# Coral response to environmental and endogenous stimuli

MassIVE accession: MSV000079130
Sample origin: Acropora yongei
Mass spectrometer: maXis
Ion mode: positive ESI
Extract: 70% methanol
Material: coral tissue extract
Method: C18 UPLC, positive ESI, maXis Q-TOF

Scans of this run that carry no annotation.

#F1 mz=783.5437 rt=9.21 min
[393.297,100]
[394.300,25]
[395.307,8]
[413.265,62]
[414.269,14]
[415.263,5]

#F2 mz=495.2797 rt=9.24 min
[156.949,52]
[158.965,100]
[184.890,56]
[209.108,34]
[216.936,58]
[226.949,84]
[226.971,43]
[263.164,35]
[277.173,48]
[300.907,31]
[315.181,30]
[341.192,34]
[349.104,50]
[357.243,36]
[358.161,26]
[362.058,22]
[363.150,28]
[363.199,23]
[379.679,16]
[393.306,28]
[415.788,51]
[421.231,40]
[424.804,46]
[431.203,26]
[433.383,35]
[434.366,54]
[457.350,28]
[491.375,17]
[492.301,37]
[493.258,43]
[493.309,31]

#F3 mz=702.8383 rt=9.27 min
[150.131,14]
[188.928,6]
[203.074,12]
[215.148,17]
[216.933,6]
[226.953,100]
[271.156,14]
[294.937,25]
[296.888,10]
[298.973,8]
[313.164,7]
[332.231,10]
[333.207,11]
[344.210,10]
[355.345,6]
[360.024,6]
[362.922,37]
[363.283,11]
[363.947,11]
[391.351,8]
[412.883,7]
[413.191,10]
[417.185,10]
[430.918,16]
[431.926,11]
[432.882,11]
[439.149,7]
[443.245,14]
[464.914,9]
[502.871,10]
[569.417,10]
[587.404,7]
[615.811,8]
[651.456,10]
[656.759,7]
[699.573,6]

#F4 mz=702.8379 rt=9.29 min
[90.974,16]
[150.129,16]
[158.968,17]
[164.082,12]
[200.941,10]
[226.956,100]
[228.960,21]
[229.069,10]
[235.203,13]
[243.948,17]
[263.129,14]
[294.940,35]
[328.895,12]
[347.140,12]
[347.218,14]
[348.042,13]
[362.865,22]
[362.929,59]
[364.923,17]
[380.234,15]
[385.163,15]
[393.293,17]
[421.905,14]
[430.829,15]
[430.921,19]
[431.905,11]
[551.827,10]
[566.894,16]
[569.303,12]
[586.859,12]
[623.360,12]
[650.917,14]
[656.081,18]
[685.407,13]
[699.610,11]
[700.610,11]

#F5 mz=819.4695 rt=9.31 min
[138.099,42]
[158.967,100]
[167.068,52]
[200.952,49]
[216.921,40]
[222.122,40]
[226.957,31]
[228.954,32]
[234.087,34]
[243.941,40]
[270.982,50]
[310.920,63]
[329.891,50]
[352.913,43]
[355.938,29]
[378.335,33]
[404.911,45]
[417.933,42]
[431.322,39]
[464.867,45]
[481.765,34]
[483.128,36]
[514.902,72]
[517.271,33]
[520.608,31]
[530.852,50]
[574.166,35]
[598.832,34]
[620.764,36]
[624.836,39]
[625.877,39]
[687.335,39]
[731.845,35]
[734.313,45]
[754.495,30]
[796.691,31]

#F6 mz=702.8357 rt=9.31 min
[158.962,10]
[200.955,10]
[205.081,11]
[216.927,10]
[226.952,100]
[227.959,16]
[232.901,8]
[279.128,12]
[287.114,8]
[294.004,9]
[294.933,11]
[297.952,10]
[307.121,9]
[323.134,9]
[336.941,9]
[337.270,13]
[350.291,12]
[356.269,8]
[359.876,10]
[362.930,25]
[363.328,10]
[401.151,9]
[430.822,9]
[430.915,13]
[435.174,9]
[487.333,10]
[503.165,8]
[509.372,8]
[515.395,13]
[519.387,8]
[562.372,9]
[572.846,9]
[589.822,8]
[590.446,8]
[699.362,11]
[699.530,12]

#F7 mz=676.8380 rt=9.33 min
[158.960,13]
[160.003,13]
[185.077,11]
[200.954,100]
[201.952,11]
[216.918,12]
[226.950,18]
[243.945,16]
[268.945,13]
[270.966,13]
[301.788,15]
[321.869,13]
[325.328,13]
[336.835,11]
[336.930,21]
[358.157,11]
[361.207,14]
[362.842,15]
[378.924,13]
[379.920,17]
[391.158,11]
[393.298,15]
[394.321,13]
[395.309,15]
[399.300,17]
[422.862,12]
[474.420,14]
[503.313,11]
[524.817,12]
[549.179,18]
[550.734,11]
[574.490,13]
[596.686,12]
[630.511,11]
[646.360,15]
[657.361,14]

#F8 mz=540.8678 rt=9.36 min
[135.003,17]
[136.008,18]
[158.960,20]
[159.968,10]
[174.953,10]
[198.957,5]
[200.955,100]
[201.065,9]
[224.874,9]
[226.962,17]
[230.925,8]
[252.874,10]
[265.958,16]
[268.945,13]
[293.172,10]
[307.076,12]
[320.867,17]
[337.153,8]
[362.861,14]
[431.219,11]
[447.306,15]
[481.280,8]
[504.416,9]
[537.619,7]
[538.270,5]
[538.378,12]
[538.602,13]

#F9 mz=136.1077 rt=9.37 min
[91.025,5]
[106.067,31]
[107.073,12]
[108.079,6]
[119.074,5]
[120.081,51]
[121.090,100]
[122.091,11]
[124.073,5]
[132.076,4]
[134.097,11]

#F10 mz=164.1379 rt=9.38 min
[96.073,20]
[107.074,20]
[110.063,22]
[117.057,11]
[118.071,11]
[120.081,35]
[121.103,16]
[130.065,6]
[133.078,17]
[134.030,15]
[134.098,80]
[135.106,100]
[136.111,34]
[138.095,16]
[147.093,15]
[148.109,31]
[149.123,50]

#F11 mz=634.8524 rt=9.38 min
[158.963,22]
[173.133,6]
[200.953,6]
[226.954,100]
[227.953,9]
[228.885,5]
[230.928,5]
[249.176,8]
[257.114,7]
[260.951,9]
[264.172,7]
[265.958,6]
[291.118,10]
[294.939,9]
[295.949,7]
[298.904,5]
[303.162,10]
[332.902,6]
[348.164,9]
[360.934,10]
[362.850,6]
[362.929,13]
[366.906,5]
[368.903,5]
[405.235,7]
[430.924,5]
[472.350,8]
[478.847,6]
[487.412,6]
[495.441,6]
[502.858,5]
[522.258,9]
[575.435,9]
[631.441,12]
[632.366,9]
[633.147,6]

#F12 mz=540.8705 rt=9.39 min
[135.004,15]
[158.966,19]
[184.893,16]
[185.985,12]
[197.078,17]
[200.954,100]
[202.997,15]
[219.022,18]
[238.145,12]
[239.120,19]
[272.058,10]
[282.279,13]
[329.884,18]
[333.978,15]
[348.283,8]
[354.172,11]
[363.290,14]
[392.213,14]
[421.292,14]
[497.130,10]
[497.352,15]
[520.254,12]
[533.538,9]
[535.466,5]
[538.953,5]

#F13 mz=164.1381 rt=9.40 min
[89.025,11]
[91.049,9]
[105.056,17]
[106.070,20]
[107.074,33]
[118.064,16]
[119.072,30]
[120.083,17]
[121.087,29]
[133.078,8]
[134.097,88]
[134.918,11]
[135.105,100]
[136.108,28]
[146.096,19]
[147.088,10]
[148.116,52]
[149.117,14]
[149.162,5]
[164.141,20]

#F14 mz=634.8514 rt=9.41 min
[106.949,12]
[137.133,15]
[158.964,41]
[191.106,10]
[200.955,9]
[209.943,9]
[219.104,11]
[226.951,100]
[227.004,12]
[258.913,12]
[263.125,11]
[280.126,11]
[294.944,16]
[362.922,20]
[367.211,8]
[386.851,10]
[389.341,8]
[400.163,8]
[417.180,11]
[429.303,11]
[430.919,11]
[462.873,9]
[474.883,10]
[487.301,9]
[494.829,8]
[509.272,16]
[519.419,11]
[533.459,9]
[535.838,8]
[547.292,9]
[563.382,9]
[570.794,10]
[576.350,11]
[589.836,10]
[632.405,13]
[633.126,9]

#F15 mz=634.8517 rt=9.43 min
[90.977,6]
[158.963,17]
[200.952,9]
[216.917,5]
[226.953,100]
[227.952,7]
[232.912,9]
[236.914,7]
[265.966,7]
[268.788,5]
[271.214,4]
[279.120,7]
[283.972,6]
[294.943,12]
[298.934,6]
[310.947,5]
[316.783,5]
[327.077,8]
[360.181,5]
[362.845,4]
[362.923,16]
[417.260,7]
[423.311,6]
[449.175,5]
[450.876,5]
[486.409,7]
[497.208,6]
[534.833,7]
[574.450,7]
[590.231,6]
[592.845,7]
[618.379,6]
[632.478,7]

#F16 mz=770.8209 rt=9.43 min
[90.979,20]
[158.968,38]
[184.076,12]
[200.966,16]
[226.950,100]
[228.953,14]
[235.132,19]
[285.934,11]
[294.942,26]
[298.917,15]
[309.122,12]
[320.862,13]
[339.960,13]
[362.926,57]
[363.842,16]
[363.915,11]
[367.076,16]
[404.269,15]
[411.871,11]
[413.257,12]
[414.266,15]
[415.283,16]
[430.911,32]
[431.920,19]
[498.896,11]
[501.050,13]
[503.985,11]
[518.896,12]
[592.830,12]
[633.395,11]
[642.337,19]
[666.837,18]
[687.515,14]
[705.552,17]
[712.435,13]
[767.504,12]

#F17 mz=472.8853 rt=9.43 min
[135.000,21]
[137.062,28]
[150.130,10]
[158.969,24]
[198.979,16]
[200.955,100]
[201.090,8]
[201.225,17]
[202.229,9]
[210.829,7]
[226.958,14]
[237.119,22]
[249.917,16]
[270.988,19]
[271.257,10]
[309.202,22]
[315.293,16]
[318.908,14]
[336.927,31]
[337.247,16]
[337.667,8]
[340.159,14]
[346.186,14]
[359.290,11]
[381.790,13]
[401.237,13]
[407.262,23]
[427.053,17]
[427.251,22]
[435.750,12]
[437.160,18]
[470.171,19]
[470.352,8]
[471.267,14]
[471.326,16]
[471.364,40]

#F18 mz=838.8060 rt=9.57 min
[135.004,17]
[150.126,16]
[192.081,21]
[200.957,18]
[226.951,73]
[227.210,18]
[227.946,13]
[228.963,13]
[289.069,15]
[294.939,23]
[295.945,20]
[323.201,14]
[362.926,100]
[363.930,14]
[393.293,13]
[421.920,16]
[430.912,34]
[434.186,12]
[454.790,12]
[456.374,15]
[469.312,14]
[487.740,16]
[497.479,16]
[498.898,15]
[514.883,16]
[566.891,15]
[568.826,15]
[568.859,13]
[572.796,18]
[577.823,16]
[602.195,14]
[641.137,16]
[740.775,15]
[776.623,14]
[835.385,14]
[836.501,15]

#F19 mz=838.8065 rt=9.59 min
[147.004,11]
[158.965,12]
[159.963,12]
[200.958,17]
[226.952,100]
[249.188,10]
[256.963,10]
[294.940,10]
[296.939,16]
[325.018,13]
[336.936,15]
[362.927,42]
[363.927,13]
[404.906,16]
[417.221,8]
[422.890,14]
[428.054,12]
[430.912,85]
[430.962,13]
[431.913,16]
[432.923,10]
[442.302,7]
[446.910,11]
[477.354,17]
[498.840,9]
[498.901,26]
[556.887,12]
[566.898,12]
[567.874,8]
[598.831,11]
[634.890,12]
[654.842,12]
[703.440,8]
[760.833,11]
[773.525,9]
[835.640,8]

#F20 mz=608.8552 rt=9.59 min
[120.986,10]
[151.073,7]
[158.966,10]
[174.953,9]
[186.887,9]
[196.988,8]
[200.954,100]
[202.958,9]
[226.950,12]
[233.113,8]
[237.108,7]
[244.921,10]
[255.963,9]
[265.964,7]
[270.972,10]
[273.080,9]
[273.142,9]
[295.158,8]
[309.235,8]
[333.952,7]
[336.927,15]
[349.189,8]
[352.914,10]
[355.191,11]
[362.929,9]
[378.913,8]
[396.901,10]
[402.851,10]
[434.888,8]
[459.236,7]
[471.377,7]
[475.408,7]
[507.850,7]
[542.284,7]
[606.403,7]
[608.861,10]

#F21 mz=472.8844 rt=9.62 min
[107.960,6]
[132.986,20]
[158.962,15]
[158.987,5]
[180.086,24]
[184.887,18]
[191.029,10]
[197.075,16]
[198.971,18]
[200.952,100]
[201.956,15]
[206.079,15]
[226.953,14]
[232.925,15]
[243.944,12]
[268.951,17]
[269.863,20]
[270.979,14]
[291.158,20]
[336.937,12]
[336.981,14]
[337.931,12]
[374.916,13]
[398.898,22]
[403.258,16]
[408.808,14]
[430.921,18]
[433.270,11]
[441.315,9]
[466.842,21]
[466.880,8]
[468.335,6]
[470.310,14]
[471.229,9]

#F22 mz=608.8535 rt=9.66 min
[129.985,12]
[132.990,10]
[135.008,10]
[138.066,10]
[183.068,7]
[200.953,100]
[200.997,13]
[201.958,7]
[226.957,27]
[242.922,8]
[249.163,9]
[255.231,7]
[268.937,12]
[270.982,27]
[271.093,7]
[295.165,13]
[320.855,10]
[321.123,7]
[336.849,13]
[336.925,21]
[337.920,6]
[344.988,8]
[381.270,6]
[388.846,8]
[400.828,8]
[404.911,11]
[407.244,8]
[434.896,8]
[439.268,9]
[441.172,9]
[453.878,8]
[489.852,7]
[517.474,8]
[519.450,9]
[541.334,10]
[606.525,11]

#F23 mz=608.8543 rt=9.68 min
[132.984,7]
[135.006,12]
[158.967,17]
[159.970,7]
[176.980,9]
[200.953,100]
[201.966,11]
[205.161,8]
[219.130,9]
[226.955,18]
[235.129,7]
[249.122,8]
[264.949,9]
[268.956,7]
[269.864,7]
[279.121,8]
[283.269,8]
[310.941,7]
[324.928,8]
[330.245,8]
[336.927,28]
[338.828,7]
[340.897,8]
[362.910,8]
[369.154,8]
[419.121,7]
[429.278,7]
[441.273,7]
[497.254,9]
[512.155,7]
[539.322,7]
[539.816,8]
[546.318,9]
[571.750,7]
[582.805,7]
[606.403,7]

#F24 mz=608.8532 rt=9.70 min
[135.006,8]
[158.962,12]
[200.862,13]
[200.954,100]
[200.989,10]
[202.991,12]
[209.197,18]
[226.954,30]
[244.968,9]
[246.890,8]
[249.141,8]
[255.234,12]
[256.979,14]
[268.955,9]
[270.858,11]
[271.018,12]
[276.253,10]
[309.175,10]
[336.930,20]
[344.926,8]
[346.980,10]
[350.745,10]
[356.873,13]
[375.737,13]
[395.174,9]
[397.179,8]
[405.840,8]
[435.328,11]
[436.337,13]
[447.886,9]
[460.021,9]
[466.808,9]
[474.870,9]
[544.734,9]
[605.422,12]
[607.315,11]

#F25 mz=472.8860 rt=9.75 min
[90.977,19]
[132.988,11]
[135.002,33]
[158.965,17]
[197.078,15]
[200.868,19]
[200.954,100]
[201.011,14]
[203.184,6]
[209.062,14]
[226.948,29]
[229.768,7]
[243.942,12]
[249.150,17]
[265.960,14]
[268.955,15]
[270.867,6]
[270.989,13]
[283.152,11]
[290.221,18]
[303.199,15]
[318.177,6]
[322.205,11]
[327.150,12]
[336.925,15]
[383.204,10]
[400.896,11]
[404.910,10]
[407.293,15]
[413.307,14]
[414.262,14]
[464.827,6]
[470.236,17]
[471.281,16]
[471.320,22]
[471.373,13]

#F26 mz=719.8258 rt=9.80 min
[107.968,30]
[135.008,17]
[158.966,23]
[166.058,15]
[175.031,15]
[200.954,35]
[226.952,100]
[227.967,27]
[242.941,16]
[243.941,35]
[294.934,31]
[310.924,13]
[312.825,13]
[312.909,14]
[336.921,24]
[360.325,12]
[362.926,54]
[378.904,13]
[381.309,17]
[384.869,11]
[395.020,13]
[405.904,13]
[430.919,12]
[447.907,15]
[468.803,14]
[472.998,24]
[498.906,14]
[560.485,17]
[582.877,14]
[583.218,14]
[585.392,12]
[591.393,12]
[678.462,17]
[691.117,17]
[696.815,14]
[717.507,13]

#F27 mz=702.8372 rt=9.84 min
[158.968,5]
[179.066,6]
[200.954,5]
[223.098,7]
[226.953,100]
[227.948,8]
[247.240,5]
[252.864,6]
[253.101,5]
[291.898,6]
[294.941,15]
[297.133,4]
[309.167,4]
[339.993,4]
[362.845,7]
[362.928,28]
[363.296,4]
[363.926,5]
[378.906,4]
[405.919,6]
[421.212,4]
[428.848,4]
[430.917,13]
[431.903,5]
[478.875,5]
[480.405,6]
[546.768,4]
[566.914,5]
[594.852,6]
[613.479,4]
[701.297,5]

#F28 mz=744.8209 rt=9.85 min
[135.006,13]
[158.961,18]
[200.953,50]
[216.929,12]
[226.952,44]
[227.961,31]
[243.940,14]
[253.874,15]
[265.962,11]
[266.216,12]
[268.934,12]
[270.977,26]
[290.947,12]
[322.164,13]
[336.925,100]
[338.937,15]
[355.044,15]
[363.933,13]
[400.906,14]
[404.922,46]
[430.907,16]
[437.875,15]
[447.900,13]
[493.240,16]
[496.831,11]
[516.902,13]
[540.958,18]
[562.816,11]
[583.856,21]
[592.510,12]
[671.568,13]
[679.440,15]
[683.352,14]
[701.265,11]
[741.646,12]
[743.317,23]

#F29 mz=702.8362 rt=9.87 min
[88.118,5]
[158.963,17]
[200.958,7]
[226.952,100]
[227.962,8]
[233.925,6]
[236.281,5]
[251.079,6]
[252.203,8]
[294.936,17]
[300.195,9]
[321.244,7]
[336.925,6]
[347.881,9]
[362.930,31]
[363.930,7]
[365.264,5]
[383.804,7]
[430.838,6]
[430.911,25]
[432.959,5]
[433.883,6]
[434.908,8]
[447.911,5]
[466.222,5]
[498.917,8]
[503.133,9]
[504.861,5]
[505.045,6]
[506.921,5]
[556.407,7]
[569.311,5]
[596.772,5]
[681.778,6]
[699.444,6]
[699.539,7]

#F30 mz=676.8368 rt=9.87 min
[200.949,20]
[202.997,11]
[226.952,43]
[268.945,13]
[280.892,10]
[294.936,11]
[316.153,12]
[336.928,100]
[337.927,14]
[339.792,9]
[362.929,18]
[363.942,9]
[401.948,17]
[402.938,12]
[404.001,11]
[404.914,41]
[406.957,19]
[420.870,11]
[421.904,12]
[430.918,11]
[433.925,9]
[435.904,15]
[472.897,17]
[473.889,10]
[473.903,10]
[474.913,12]
[490.183,9]
[539.215,12]
[540.882,20]
[551.354,10]
[566.887,9]
[570.884,10]
[583.876,9]
[614.491,12]
[650.869,12]
[659.402,10]

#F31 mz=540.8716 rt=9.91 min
[107.971,10]
[129.993,14]
[135.002,11]
[158.970,8]
[200.953,100]
[201.949,7]
[225.077,8]
[226.954,15]
[239.119,6]
[242.926,7]
[248.984,6]
[252.868,6]
[264.269,6]
[270.986,13]
[292.236,13]
[306.246,6]
[310.931,9]
[326.243,8]
[336.919,10]
[347.188,6]
[349.264,7]
[366.910,7]
[381.811,7]
[419.231,8]
[420.859,6]
[435.805,6]
[455.309,8]
[471.195,4]
[471.316,9]
[473.795,9]
[481.258,7]
[506.819,9]
[530.765,6]
[538.371,9]
[539.267,7]

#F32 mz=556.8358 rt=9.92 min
[128.950,25]
[129.987,31]
[135.004,33]
[158.968,27]
[197.075,31]
[200.953,40]
[216.920,100]
[218.915,26]
[218.948,20]
[226.955,84]
[245.984,33]
[287.141,37]
[295.114,24]
[336.926,20]
[352.882,19]
[352.906,46]
[353.918,29]
[354.906,20]
[355.904,20]
[361.891,30]
[366.906,27]
[405.920,28]
[420.887,31]
[422.890,18]
[424.197,28]
[455.190,22]
[491.299,19]
[495.760,21]
[499.822,21]
[500.267,29]
[510.810,25]
[515.186,22]
[554.424,23]
[554.561,25]
[554.832,24]
[554.879,33]

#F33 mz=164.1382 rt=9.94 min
[49.069,11]
[72.947,7]
[91.053,11]
[92.060,9]
[106.067,12]
[107.085,19]
[108.080,16]
[120.080,31]
[121.089,15]
[122.099,13]
[134.097,97]
[135.106,100]
[136.105,15]
[146.095,11]
[148.114,22]
[149.117,21]
[150.096,9]
[161.100,5]
[162.127,8]

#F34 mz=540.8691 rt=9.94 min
[129.985,9]
[132.987,15]
[133.988,13]
[135.004,13]
[139.074,12]
[158.961,11]
[173.086,10]
[187.055,8]
[200.953,100]
[201.958,13]
[205.058,13]
[226.951,27]
[227.034,15]
[240.916,10]
[252.889,11]
[268.950,15]
[270.977,10]
[273.981,13]
[282.282,7]
[318.897,13]
[320.866,8]
[322.869,8]
[336.926,12]
[340.159,18]
[359.879,7]
[371.133,11]
[372.165,10]
[394.897,11]
[420.858,9]
[430.854,15]
[434.908,9]
[475.411,11]
[497.302,11]
[524.815,10]
[539.197,8]
[539.284,13]

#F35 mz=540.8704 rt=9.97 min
[118.972,6]
[123.044,7]
[129.987,8]
[132.965,8]
[135.001,10]
[158.966,8]
[162.947,11]
[175.954,5]
[176.983,7]
[198.085,6]
[200.952,100]
[201.964,9]
[226.952,16]
[230.940,9]
[238.913,7]
[262.870,7]
[266.968,6]
[268.857,5]
[269.994,7]
[283.970,4]
[307.149,7]
[318.877,7]
[320.866,6]
[466.864,4]
[472.267,7]
[481.210,5]
[518.766,5]
[538.338,5]
[538.398,6]
[538.532,5]
[538.796,9]
[539.210,9]
[539.286,8]

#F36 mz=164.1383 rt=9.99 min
[94.069,5]
[106.064,5]
[108.076,6]
[115.137,6]
[117.061,9]
[118.072,6]
[118.963,5]
[120.081,28]
[121.089,6]
[122.099,5]
[123.097,6]
[130.064,6]
[131.893,5]
[132.083,8]
[134.097,36]
[135.105,100]
[136.081,9]
[136.109,7]
[137.109,7]
[148.118,12]
[148.841,4]
[149.119,16]
[162.132,6]
[164.142,19]

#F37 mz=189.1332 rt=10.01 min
[120.077,14]
[121.085,15]
[128.964,17]
[130.960,16]
[132.079,19]
[134.098,100]
[134.907,15]
[135.101,18]
[148.113,15]
[149.121,88]
[150.125,14]
[158.000,14]
[159.103,22]
[162.112,8]
[172.113,17]
[173.104,17]
[174.110,19]
[175.126,18]
[189.136,11]

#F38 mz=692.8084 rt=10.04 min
[135.011,12]
[158.963,27]
[174.939,20]
[179.017,18]
[197.075,12]
[197.970,13]
[200.955,12]
[216.924,29]
[218.921,15]
[224.146,13]
[226.953,100]
[228.981,15]
[251.139,12]
[252.061,13]
[270.989,16]
[276.931,16]
[284.997,20]
[309.130,20]
[326.894,12]
[336.937,15]
[352.894,20]
[353.921,12]
[354.907,18]
[378.962,12]
[411.153,16]
[421.900,19]
[422.898,13]
[430.921,13]
[472.910,12]
[475.291,16]
[490.862,13]
[565.150,13]
[570.880,13]
[616.818,14]
[689.460,13]
[690.531,13]

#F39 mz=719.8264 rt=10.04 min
[158.962,21]
[200.950,18]
[226.952,100]
[242.945,14]
[243.948,24]
[265.964,13]
[292.246,14]
[311.925,14]
[336.941,10]
[362.930,25]
[379.926,13]
[381.954,13]
[388.854,12]
[394.886,13]
[396.874,12]
[404.926,13]
[407.285,13]
[409.315,14]
[433.333,10]
[446.792,9]
[446.911,19]
[488.818,10]
[490.875,12]
[491.374,14]
[493.140,10]
[537.807,14]
[560.815,11]
[582.887,9]
[596.889,12]
[645.530,11]
[648.562,14]
[651.470,10]
[692.824,10]
[715.596,10]
[717.423,10]
[717.466,11]

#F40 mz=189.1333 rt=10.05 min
[91.059,14]
[118.058,19]
[121.094,16]
[128.968,32]
[133.073,10]
[134.097,100]
[135.101,12]
[148.115,17]
[148.977,14]
[149.121,66]
[150.123,19]
[158.098,7]
[159.090,16]
[160.118,16]
[162.114,11]
[174.127,16]
[187.116,10]
